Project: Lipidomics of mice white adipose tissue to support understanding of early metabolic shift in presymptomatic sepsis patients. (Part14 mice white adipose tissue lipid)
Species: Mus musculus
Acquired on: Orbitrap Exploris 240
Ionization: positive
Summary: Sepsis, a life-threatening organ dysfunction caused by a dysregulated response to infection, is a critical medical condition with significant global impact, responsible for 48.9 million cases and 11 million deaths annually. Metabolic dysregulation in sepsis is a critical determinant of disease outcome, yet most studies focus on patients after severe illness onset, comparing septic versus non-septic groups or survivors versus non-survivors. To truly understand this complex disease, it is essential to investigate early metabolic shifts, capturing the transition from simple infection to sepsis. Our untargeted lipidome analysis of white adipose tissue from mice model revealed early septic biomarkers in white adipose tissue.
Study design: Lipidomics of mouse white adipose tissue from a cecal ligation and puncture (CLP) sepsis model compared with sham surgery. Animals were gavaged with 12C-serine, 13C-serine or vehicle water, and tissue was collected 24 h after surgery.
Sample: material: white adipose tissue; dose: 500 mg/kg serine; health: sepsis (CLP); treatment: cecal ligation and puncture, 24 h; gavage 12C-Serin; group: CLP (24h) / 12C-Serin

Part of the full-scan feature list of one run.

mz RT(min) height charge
221.170 0.55 2.6e6 -
241.215 0.55 2.6e6 2
521.335 0.55 2.1e6 1
441.332 0.55 9.5e5 1
565.315 0.55 5.9e5 -
529.385 0.55 4.1e5 -
258.170 0.55 3.0e5 -
256.850 0.56 1.8e6 3
235.185 0.56 1.7e6 2
219.712 0.56 1.7e6 2
239.248 0.56 1.5e6 -
362.759 0.56 1.4e6 -
469.363 0.56 1.2e6 1
265.196 0.56 6.5e5 -
315.204 0.56 4.6e5 -
237.233 0.56 3.3e5 -
346.222 0.57 2.0e6 -
476.306 0.57 7.4e5 1
629.400 0.57 7.1e5 -
564.359 0.57 6.1e5 -
520.333 0.57 5.0e5 -
322.212 0.57 4.6e5 -
608.385 0.57 4.6e5 1
293.191 0.57 4.4e5 -
652.412 0.57 2.5e5 -
283.175 0.58 2.9e6 -
239.149 0.58 2.6e6 -
217.105 0.58 2.1e6 -
360.238 0.58 1.4e6 -
467.348 0.58 1.1e6 -
388.254 0.58 1.1e6 -
432.280 0.58 9.5e5 1
344.228 0.58 9.2e5 -
327.201 0.58 4.8e5 -
288.922 0.58 2.2e5 -
244.227 0.59 2.1e6 -
351.243 0.59 1.8e6 3
583.395 0.59 1.1e6 -
278.186 0.59 9.3e5 -
244.191 0.59 8.3e5 -
253.227 0.59 7.3e5 -
258.206 0.59 6.9e5 -
434.780 0.59 5.8e5 -
372.220 0.59 4.7e5 -
300.278 0.60 1.7e6 -
416.228 0.60 1.5e6 -
257.180 0.60 1.4e6 -
474.270 0.60 1.3e6 -
248.222 0.60 1.2e6 -
555.364 0.60 1.0e6 -
279.116 0.60 9.1e5 -
292.201 0.60 6.7e5 -
514.310 0.60 3.4e5 -
574.286 0.61 2.4e6 -
325.222 0.61 2.2e6 -
348.210 0.61 2.0e6 -
203.081 0.61 1.1e6 -
743.432 0.61 1.0e6 -
298.201 0.61 9.0e5 -
576.368 0.61 8.9e5 -
405.246 0.61 8.5e5 -
419.774 0.61 7.1e5 -
330.191 0.61 6.6e5 -
374.217 0.61 6.3e5 -
330.228 0.61 4.8e5 -
227.452 0.61 3.9e5 -
216.123 0.61 3.5e5 -
358.259 0.62 2.8e6 -
383.264 0.62 1.4e6 -
471.307 0.62 1.1e6 -
389.253 0.63 1.8e6 -
226.081 0.63 1.4e6 -
327.066 0.63 5.8e5 -
858.468 0.63 5.2e5 -
429.236 0.63 4.6e5 -
282.905 0.63 3.1e5 -
384.296 0.65 2.3e6 1
292.263 0.65 1.9e6 1
309.227 0.65 1.9e6 1
641.437 0.65 6.0e5 -
249.069 0.65 5.2e5 -
238.023 0.65 4.0e5 -
300.145 0.65 3.4e5 -
221.074 0.66 1.8e6 1
298.216 0.66 1.2e6 1
667.950 0.66 1.1e6 2
445.970 0.66 9.4e5 -
251.185 0.66 7.0e5 -
655.398 0.66 5.0e5 1
334.729 0.66 4.2e5 -
375.210 0.66 3.9e5 -
222.146 0.66 3.9e5 -
571.326 0.66 3.2e5 -
703.455 0.66 2.2e5 -
357.215 0.67 2.4e6 1
724.966 0.67 1.3e6 2
288.181 0.67 6.2e5 -
698.390 0.67 6.2e5 -
365.291 0.67 6.0e5 -
276.056 0.67 4.0e5 -
